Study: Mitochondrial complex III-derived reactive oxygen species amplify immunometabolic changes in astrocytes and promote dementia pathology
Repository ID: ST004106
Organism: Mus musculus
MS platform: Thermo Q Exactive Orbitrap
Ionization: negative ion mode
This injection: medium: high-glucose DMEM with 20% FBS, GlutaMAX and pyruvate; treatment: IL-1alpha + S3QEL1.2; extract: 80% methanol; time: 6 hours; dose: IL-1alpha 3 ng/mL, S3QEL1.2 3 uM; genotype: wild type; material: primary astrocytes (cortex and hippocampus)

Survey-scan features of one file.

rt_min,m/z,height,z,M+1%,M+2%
14.31,128.040,3.8e4,-,-,-
14.31,292.914,3.5e4,-,-,-
14.31,210.972,3.0e4,-,-,-
14.34,148.964,3.8e5,-,-,-
14.34,394.924,2.7e5,1,8,-
14.34,138.980,1.1e5,-,-,-
14.34,376.913,1.1e5,-,-,-
14.34,624.889,4.7e4,-,-,-
14.34,284.949,4.3e4,-,-,-
14.34,586.933,2.9e4,-,-,-
14.36,286.924,1.3e5,-,-,-
14.36,442.017,1.2e5,-,-,-
14.36,504.944,1.0e5,-,-,-
14.36,198.908,8.2e4,-,-,-
14.36,256.970,4.8e4,-,-,-
14.36,316.946,3.0e4,-,-,-
14.38,178.922,1.4e5,-,-,-
14.38,267.900,7.7e4,-,-,-
14.38,98.967,5.8e4,-,-,-
14.38,135.031,5.1e4,-,-,-
14.38,127.004,4.7e4,-,-,-
14.38,482.989,3.2e4,-,-,-
14.40,246.932,1.3e5,-,-,-
14.40,166.967,8.8e4,-,-,-
14.40,96.966,6.4e4,-,-,-
14.40,306.899,5.7e4,-,-,-
14.40,150.002,3.4e4,-,-,-
14.40,158.916,3.4e4,-,-,-
14.40,270.949,3.1e4,-,-,-
14.40,263.968,3.0e4,-,-,-
14.42,264.928,1.6e5,-,-,-
14.42,252.960,1.6e5,-,-,-
14.42,110.025,1.2e5,-,-,-
14.42,282.971,9.5e4,-,-,-
14.42,240.977,9.1e4,-,-,-
14.42,275.017,7.1e4,-,-,-
14.42,167.035,4.1e4,-,-,-
14.42,798.853,3.5e4,-,-,-
14.42,493.946,2.9e4,-,-,-
14.44,131.082,4.1e5,-,-,-
